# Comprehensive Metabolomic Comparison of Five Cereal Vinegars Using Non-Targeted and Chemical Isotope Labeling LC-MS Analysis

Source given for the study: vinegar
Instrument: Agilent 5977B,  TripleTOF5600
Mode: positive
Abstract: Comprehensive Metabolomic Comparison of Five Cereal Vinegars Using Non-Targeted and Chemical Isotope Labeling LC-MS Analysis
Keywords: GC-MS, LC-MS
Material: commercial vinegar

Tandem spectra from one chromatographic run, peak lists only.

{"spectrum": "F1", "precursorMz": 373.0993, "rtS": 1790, "moz": [73.048,73.058,74.051,75.046,101.060,156.892,193.007,249.991,250.980,252.963,267.003,268.004,269.000,283.037,357.063], "int": [303,47,31,32,37,69,25,43,549,639,447,179,999,430,447]}

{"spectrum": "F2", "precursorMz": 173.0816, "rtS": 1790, "moz": [55.938,56.943,62.986,67.935,71.061,71.067,72.934,72.942,76.023,84.960,88.012,90.904,90.978,100.961,103.033,131.926], "int": [248,29,31,129,33,66,67,83,221,108,330,999,149,78,317,134]}

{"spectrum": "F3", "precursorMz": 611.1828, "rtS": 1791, "moz": [73.048,147.073,221.079,222.082,267.002,268.003,281.051,282.053,285.014,326.965,327.966,355.072,356.071,371.088,384.956,401.968,401.990,611.188], "int": [125,54,251,123,242,128,342,126,49,128,74,560,999,45,45,72,222,980]}

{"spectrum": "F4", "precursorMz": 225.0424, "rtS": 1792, "moz": [77.043,105.034,118.992,133.011,135.016,160.975,162.952,164.966,165.070,166.072,166.980,166.988,167.076,177.967,182.078,191.015,192.997,209.031], "int": [42,104,39,72,48,30,68,96,31,46,85,35,69,48,32,95,828,999]}

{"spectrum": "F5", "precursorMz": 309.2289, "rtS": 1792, "moz": [59.052,84.961,115.865,262.919], "int": [999,184,215,648]}

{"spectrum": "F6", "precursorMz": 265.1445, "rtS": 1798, "moz": [65.042,68.965,84.960,98.976,110.970,110.980,121.028,140.981,144.984,149.023,154.894,170.992,182.888,191.008,196.971,205.076,208.035,248.060], "int": [62,92,44,111,30,75,132,34,46,999,36,88,52,53,68,41,234,45]}

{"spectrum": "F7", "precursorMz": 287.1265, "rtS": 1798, "moz": [56.967,74.935,84.958,97.002,111.000,111.120,113.060,171.853,174.966,176.861,177.065,189.011,189.868,204.868,204.894,217.857,240.937,287.128], "int": [211,338,206,275,559,294,475,329,591,594,520,230,462,999,240,371,260,284]}

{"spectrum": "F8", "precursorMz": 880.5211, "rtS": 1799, "moz": [87.043,177.113,221.134,249.140,327.170,353.218,405.219,653.379,741.421,845.466,845.508], "int": [36,103,86,61,105,36,195,49,500,886,999]}

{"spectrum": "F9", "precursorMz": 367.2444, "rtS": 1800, "moz": [80.950,84.959,121.063,149.029,171.871,195.093,203.848,217.865,221.854,238.846,307.861,325.049,349.271,367.243], "int": [60,20,24,108,58,92,31,147,33,68,232,119,165,999]}

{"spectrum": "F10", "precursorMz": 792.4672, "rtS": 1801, "moz": [89.060,133.085,327.176,405.221,653.324,653.377,757.397,757.432], "int": [49,148,93,207,66,999,290,683]}

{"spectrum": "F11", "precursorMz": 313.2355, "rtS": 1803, "moz": [84.962,91.050,95.088,129.066,149.023,156.892,209.024,254.833,313.234], "int": [177,103,50,19,194,64,99,109,999]}

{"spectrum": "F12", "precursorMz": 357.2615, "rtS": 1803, "moz": [57.079,71.088,73.042,87.044,115.030,115.042,252.961,268.993,357.266], "int": [49,55,55,181,93,249,274,106,999]}

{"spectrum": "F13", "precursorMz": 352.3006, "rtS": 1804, "moz": [57.073,59.051,71.085,71.092,81.079,82.989,89.062,191.079,212.087,236.831,282.164], "int": [349,51,139,223,119,181,187,274,96,203,999]}

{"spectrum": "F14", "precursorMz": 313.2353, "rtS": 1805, "moz": [56.970,69.071,84.963,91.052,91.061,139.058,149.021,156.892,186.898,230.885,241.046,295.024,295.226,313.238], "int": [18,20,22,91,35,113,103,209,33,145,74,82,41,999]}

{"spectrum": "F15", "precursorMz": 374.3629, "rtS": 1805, "moz": [71.087,74.051,132.106,150.110,208.034,250.984,252.955,252.967,253.969,266.997,267.989,269.001,269.995,270.010,342.029,358.057,358.073,374.365], "int": [49,62,159,83,54,59,68,75,135,46,77,123,72,46,69,53,138,999]}

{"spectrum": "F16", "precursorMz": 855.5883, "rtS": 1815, "moz": [55.057,73.067,147.103,149.075,203.129,248.198,277.163,367.237,368.258,525.361,526.383,746.524,838.507,838.546,838.574,838.598,855.576], "int": [44,38,281,109,85,24,50,258,143,68,171,41,130,999,355,281,856]}

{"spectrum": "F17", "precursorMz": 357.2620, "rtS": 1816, "moz": [71.091,73.049,87.043,115.038,115.051,142.981,223.852,252.838,252.956,266.985,268.995,269.005,269.840,357.263], "int": [114,209,506,407,58,65,162,172,366,44,44,133,89,999]}

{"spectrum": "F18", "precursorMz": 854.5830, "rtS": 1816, "moz": [131.070,147.103,203.118,221.139,227.122,271.147,291.228,295.169,367.213,367.229,397.299,525.360,525.394,745.491,745.520,837.490,837.536,837.572], "int": [54,97,51,79,45,136,81,51,51,146,112,61,54,97,113,53,563,999]}

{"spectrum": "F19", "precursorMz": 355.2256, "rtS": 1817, "moz": [73.049,152.062,165.067,166.077,168.865,199.080,200.854,222.935,229.042,243.060,250.968,254.858,254.877,255.123,261.075,265.052,266.997,268.975], "int": [540,206,351,174,209,263,210,307,107,140,331,164,144,185,104,147,999,116]}

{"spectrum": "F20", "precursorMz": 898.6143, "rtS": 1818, "moz": [131.069,131.077,147.101,203.129,221.139,223.117,291.212,295.184,367.229,441.324,569.388,717.460,881.587,898.621], "int": [23,23,33,43,50,25,34,58,39,106,32,72,999,313]}

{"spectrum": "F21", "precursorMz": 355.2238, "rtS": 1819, "moz": [56.969,73.050,165.066,166.085,250.962,250.975,254.868,266.994,267.004], "int": [115,65,589,197,908,121,183,999,250]}

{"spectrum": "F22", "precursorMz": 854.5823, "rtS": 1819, "moz": [131.068,147.098,203.130,205.108,247.206,259.197,271.152,291.242,295.172,327.182,335.252,367.216,367.237,453.322,525.366,673.416,837.561,854.572], "int": [23,116,47,35,26,26,47,32,56,74,101,36,145,26,28,42,816,999]}

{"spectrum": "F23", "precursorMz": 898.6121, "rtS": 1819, "moz": [131.069,147.099,147.105,203.131,367.213,367.234,441.303,441.345,881.527,881.555,881.586,898.607], "int": [25,27,68,62,84,139,46,92,32,183,600,999]}

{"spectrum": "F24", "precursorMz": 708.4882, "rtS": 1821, "moz": [75.046,101.063,131.065,149.078,149.089,221.139,227.124,271.148,271.164,291.232,327.179,335.249,453.308,525.378,525.399,689.258,691.461,708.490], "int": [41,59,54,113,64,178,52,94,57,56,61,110,137,123,39,56,999,533]}

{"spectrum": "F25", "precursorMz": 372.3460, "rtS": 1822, "moz": [73.048,74.051,129.055,133.014,205.012,207.025,222.938,223.942,248.986,249.992,250.969,251.969,266.014,267.000,267.999,269.979,282.056,356.072], "int": [298,111,61,69,53,71,87,69,103,133,165,503,123,549,999,113,120,586]}

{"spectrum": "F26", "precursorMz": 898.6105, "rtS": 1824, "moz": [133.093,147.104,203.133,223.112,291.229,295.175,315.168,335.260,367.221,367.243,441.339,497.338,789.539,881.530,881.564,881.588,881.617,898.613], "int": [59,172,60,19,33,61,45,35,37,76,27,102,18,38,403,86,145,999]}

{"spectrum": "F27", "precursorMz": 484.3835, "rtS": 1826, "moz": [57.071,89.059,177.105,221.142,467.342], "int": [23,174,123,69,999]}

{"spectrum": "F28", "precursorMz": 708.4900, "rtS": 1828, "moz": [75.047,89.060,147.095,149.078,165.087,221.137,227.116,247.199,247.212,271.156,327.189,335.260,435.306,525.372,663.456,691.410,691.469,708.497], "int": [50,26,50,209,61,203,48,59,21,115,33,90,28,95,35,93,999,138]}

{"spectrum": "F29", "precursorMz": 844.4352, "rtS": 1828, "moz": [844.419,844.452,844.491,844.513], "int": [999,429,126,41]}

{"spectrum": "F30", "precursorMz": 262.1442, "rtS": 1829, "moz": [146.069,146.100,147.084,174.871,186.087,186.095,187.096,187.104,202.113,203.123,203.140,206.072,215.892,232.086,232.101,246.115,247.119,262.147], "int": [68,77,35,19,50,61,103,31,91,69,32,21,43,34,102,620,245,999]}

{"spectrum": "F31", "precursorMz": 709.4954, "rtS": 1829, "moz": [149.079,150.085,221.139,222.141,248.215,271.162,692.462], "int": [165,132,143,201,170,44,999]}

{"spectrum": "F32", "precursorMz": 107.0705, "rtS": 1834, "moz": [50.019,50.025,51.025,63.027,64.978,65.041,77.041,78.032,78.048,79.053,79.058,80.055,91.055], "int": [253,39,394,66,67,622,169,146,73,24,135,49,999]}

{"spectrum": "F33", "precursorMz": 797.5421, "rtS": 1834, "moz": [89.061,149.082,209.125,233.193,359.195,779.502,780.490,780.525,797.534], "int": [38,221,262,92,38,56,337,814,999]}

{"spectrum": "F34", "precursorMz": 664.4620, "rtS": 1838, "moz": [87.046,89.058,121.064,133.087,147.082,165.081,177.105,221.132,233.190,277.215,297.170,321.225,321.243,481.352,647.380,647.427,647.468,664.465], "int": [17,23,20,32,18,23,24,20,93,115,16,33,27,20,23,219,72,999]}

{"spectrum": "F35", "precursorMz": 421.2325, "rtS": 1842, "moz": [146.977,203.035,221.046,321.145,421.229], "int": [101,20,62,262,999]}

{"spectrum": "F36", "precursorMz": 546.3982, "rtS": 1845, "moz": [55.054,73.069,101.057,121.063,147.105,514.133,529.360,529.391], "int": [322,186,109,239,987,492,999,375]}

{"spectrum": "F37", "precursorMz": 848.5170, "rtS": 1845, "moz": [79.049,89.062,147.079,149.085,225.122,311.167,831.451,831.482,848.521], "int": [28,44,52,9,47,55,78,135,999]}

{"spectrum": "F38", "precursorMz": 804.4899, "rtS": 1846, "moz": [105.078,133.086,225.129,249.128,373.216,666.678,787.459], "int": [91,477,347,140,516,230,999]}

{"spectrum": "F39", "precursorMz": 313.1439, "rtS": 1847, "moz": [65.041,91.055,149.025,156.890,195.039,295.034], "int": [30,999,967,93,103,254]}

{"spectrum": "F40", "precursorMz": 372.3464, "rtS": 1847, "moz": [73.048,74.050,101.061,179.965,208.032,223.938,248.989,249.979,249.993,250.973,251.968,266.018,266.998,268.003,281.040,282.048,356.041,356.066], "int": [254,151,146,205,110,69,290,133,73,376,352,62,525,999,103,167,87,303]}

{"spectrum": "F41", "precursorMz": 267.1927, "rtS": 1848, "moz": [80.972,81.074,105.036,117.070,140.895,149.056,156.889,178.961,181.057,184.884,250.957,267.196], "int": [116,116,237,35,38,283,999,333,87,558,181,210]}

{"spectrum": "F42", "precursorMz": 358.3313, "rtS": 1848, "moz": [115.041,152.061,252.960,268.300,286.317,312.332,341.098], "int": [250,187,159,82,85,520,999]}

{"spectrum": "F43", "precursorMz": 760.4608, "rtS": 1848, "moz": [121.061,133.086,207.049,225.122,281.047,282.051,342.020,343.010,343.029,373.210,505.090,743.439,743.478,760.459], "int": [332,348,280,97,543,218,558,120,360,250,437,999,530,894]}

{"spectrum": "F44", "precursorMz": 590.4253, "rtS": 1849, "moz": [55.055,71.089,73.061,73.068,147.098,291.227,291.240,481.356,573.375,573.406], "int": [54,61,62,31,680,186,62,80,348,999]}

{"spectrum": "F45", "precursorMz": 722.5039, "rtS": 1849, "moz": [101.057,147.102,273.147,705.497,722.495], "int": [31,342,207,999,173]}

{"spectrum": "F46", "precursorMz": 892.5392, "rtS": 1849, "moz": [131.083,149.098,177.117,225.116,353.216,373.210,373.223,875.506,875.534], "int": [59,250,136,999,770,198,614,606,455]}

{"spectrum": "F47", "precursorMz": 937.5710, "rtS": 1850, "moz": [105.065,133.078,133.085,225.118,374.224,920.519,920.598,937.565], "int": [89,37,25,97,130,197,131,999]}

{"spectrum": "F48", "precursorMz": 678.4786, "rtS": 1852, "moz": [73.066,89.063,101.061,133.088,147.103,221.130,291.236,315.179,441.322,497.346,569.392,661.397,661.454,678.470], "int": [110,58,81,30,452,38,207,214,380,77,82,44,999,700]}

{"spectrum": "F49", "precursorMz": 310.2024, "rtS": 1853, "moz": [57.073,149.025,219.170,247.165], "int": [279,50,637,999]}

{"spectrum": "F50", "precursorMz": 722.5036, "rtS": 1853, "moz": [101.058,133.085,147.104,291.222,485.329,485.357,613.444,705.460,705.485,722.513], "int": [41,106,322,139,180,90,253,380,999,797]}

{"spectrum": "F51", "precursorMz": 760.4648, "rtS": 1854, "moz": [89.062,105.072,133.088,147.066,147.074,207.038,269.153,281.042,283.053,417.234,743.421,743.445,743.472,760.464], "int": [111,51,29,51,30,12,81,28,14,17,250,45,104,999]}

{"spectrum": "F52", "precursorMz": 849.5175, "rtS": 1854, "moz": [89.062,90.063,105.068,131.081,133.086,147.086,177.111,225.124,226.128,373.218,418.245,728.404,832.502], "int": [109,37,99,88,211,35,77,173,289,297,157,104,999]}

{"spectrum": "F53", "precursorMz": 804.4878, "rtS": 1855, "moz": [89.059,105.066,133.089,147.080,177.117,209.110,225.124,251.137,373.195,683.380,683.418,787.404,787.419,787.445,787.480,804.499], "int": [41,83,85,18,49,42,203,35,85,57,134,41,41,277,267,999]}

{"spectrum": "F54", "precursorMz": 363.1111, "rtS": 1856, "moz": [56.967,111.012,113.028,117.002,144.994,160.993,204.981,217.052,235.059,261.022,261.045,279.060,363.112], "int": [129,56,125,70,39,292,245,434,181,26,999,322,143]}

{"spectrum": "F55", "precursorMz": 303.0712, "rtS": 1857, "moz": [56.968,72.937,84.964,91.057,95.087,106.083,109.099,131.041,160.993,161.981,161.994,205.984,217.047,218.054,247.081,262.049,280.051,284.302], "int": [525,178,48,149,228,161,218,60,793,133,199,784,613,999,82,169,174,175]}

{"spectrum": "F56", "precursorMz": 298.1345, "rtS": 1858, "moz": [73.049,151.021,174.857,179.008,180.002,192.004,204.989,208.028,249.970,249.993,256.090,261.033,261.041,261.049,265.010,266.018,282.035,282.052], "int": [150,80,86,116,135,120,124,219,103,869,104,70,70,163,71,860,146,999]}

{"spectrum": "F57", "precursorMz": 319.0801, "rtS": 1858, "moz": [56.943,57.072,68.999,131.924,149.971,160.989,180.959,204.978,217.059,261.043], "int": [59,595,262,362,386,999,318,338,928,954]}

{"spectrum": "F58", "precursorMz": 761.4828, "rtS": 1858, "moz": [89.063,133.080,147.084,207.033,221.094,225.123,225.132,226.134,282.060,328.180,356.078,373.204,374.205,374.226,640.369,744.420,744.473,761.472], "int": [65,66,42,33,51,86,103,69,174,42,65,133,67,67,218,376,63,999]}

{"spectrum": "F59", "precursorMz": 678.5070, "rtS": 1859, "moz": [73.067,121.065,147.101,165.093,203.127,221.137,247.199,271.149,291.234,315.183,371.205,441.320,497.352,497.370,569.381,569.412,661.441,661.476], "int": [235,53,750,58,69,77,92,181,260,397,150,469,101,101,77,154,999,391]}

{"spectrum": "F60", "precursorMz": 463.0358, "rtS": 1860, "moz": [56.967,156.884,156.894,184.888,185.115,217.058,244.924,281.052,281.072,288.909,301.134,304.901,360.965,381.105,406.978,422.135,422.153,440.136], "int": [58,72,518,261,759,57,572,999,193,327,284,134,584,225,233,553,711,161]}

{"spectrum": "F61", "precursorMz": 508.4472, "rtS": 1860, "moz": [135.037,209.169,227.155,227.175,282.260,282.277,323.038,366.162,379.092,384.172,385.109,426.134,426.152,444.192,508.451], "int": [32,40,31,233,23,93,37,40,54,41,55,22,115,15,999]}

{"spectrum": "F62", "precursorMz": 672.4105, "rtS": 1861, "moz": [89.061,105.072,121.067,131.084,133.084,177.115,225.118,225.129,269.152,461.283,551.279,551.302,551.329,567.328,655.345,655.375,655.433,672.409], "int": [63,190,138,51,79,30,34,78,77,24,52,148,401,80,89,935,29,999]}

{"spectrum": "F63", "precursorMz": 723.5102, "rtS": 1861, "moz": [101.058,147.100,147.112,301.149,486.335,706.442,706.456,706.500,723.509], "int": [42,200,233,287,273,220,999,110,111]}

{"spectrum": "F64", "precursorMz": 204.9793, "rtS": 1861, "moz": [65.040,77.042,80.025,81.069,87.045,91.052,93.031,121.027,149.022,189.116], "int": [264,38,20,34,56,29,94,285,999,21]}

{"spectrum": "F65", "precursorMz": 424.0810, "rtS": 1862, "moz": [55.936,81.034,105.034,121.031,149.023,149.974,177.970,190.986,193.964,204.948,204.962,221.960,248.948,266.954,278.026,322.011,368.038,383.078], "int": [95,77,175,137,999,458,81,67,164,62,87,699,130,60,653,240,70,119]}

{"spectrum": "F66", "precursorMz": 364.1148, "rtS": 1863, "moz": [86.094,113.028,145.001,160.994,161.992,217.053,218.060,235.057,236.070,261.043,262.047], "int": [118,45,102,108,515,721,691,65,196,481,999]}

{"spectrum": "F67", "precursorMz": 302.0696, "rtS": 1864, "moz": [56.967,88.077,111.010,113.026,117.001,144.995,147.982,160.992,217.055,235.063,261.041,279.058,284.296], "int": [76,67,106,107,39,208,87,310,999,430,395,48,315]}

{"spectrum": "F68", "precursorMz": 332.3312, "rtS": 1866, "moz": [58.069,65.040,91.055,240.268,332.331], "int": [74,25,391,489,999]}

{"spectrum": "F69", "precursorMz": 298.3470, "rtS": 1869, "moz": [73.046,84.957,151.029,174.854,180.002,192.005,206.013,208.032,248.978,248.996,249.977,249.992,265.019,266.023,267.996,282.054,298.346], "int": [48,37,39,37,112,122,103,58,50,50,63,196,26,384,26,999,269]}

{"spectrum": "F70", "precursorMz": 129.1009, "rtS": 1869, "moz": [55.057,55.938,59.933,61.928,69.070,70.939,71.933], "int": [115,999,200,92,65,22,187]}

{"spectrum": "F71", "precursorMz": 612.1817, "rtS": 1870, "moz": [73.049,148.066,207.035,221.084,265.024,266.990,267.012,268.006,268.992,281.054,283.045,283.057,355.048,355.069,356.076,357.050,357.071,401.994], "int": [164,78,346,357,391,157,576,236,394,376,108,81,60,393,967,242,999,193]}

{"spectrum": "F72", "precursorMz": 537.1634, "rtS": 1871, "moz": [73.051,147.061,148.068,208.034,248.983,265.012,266.026,281.059,282.046,282.066,326.979,416.005,416.017,504.087,504.120,520.119,520.151,537.169], "int": [64,331,60,143,59,121,324,999,813,104,135,152,304,390,167,226,226,86]}

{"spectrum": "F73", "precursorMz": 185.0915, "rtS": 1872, "moz": [57.936,58.944,58.955,84.949,98.962,99.970,114.956,115.963,126.970], "int": [655,138,55,316,999,342,270,116,122]}

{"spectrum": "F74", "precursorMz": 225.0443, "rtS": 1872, "moz": [77.039,116.995,119.008,135.011,142.933,162.056,164.959,164.976,167.066,167.074,168.065,191.017,192.999,209.031,211.004], "int": [114,70,71,75,78,110,83,83,28,84,112,210,719,999,63]}
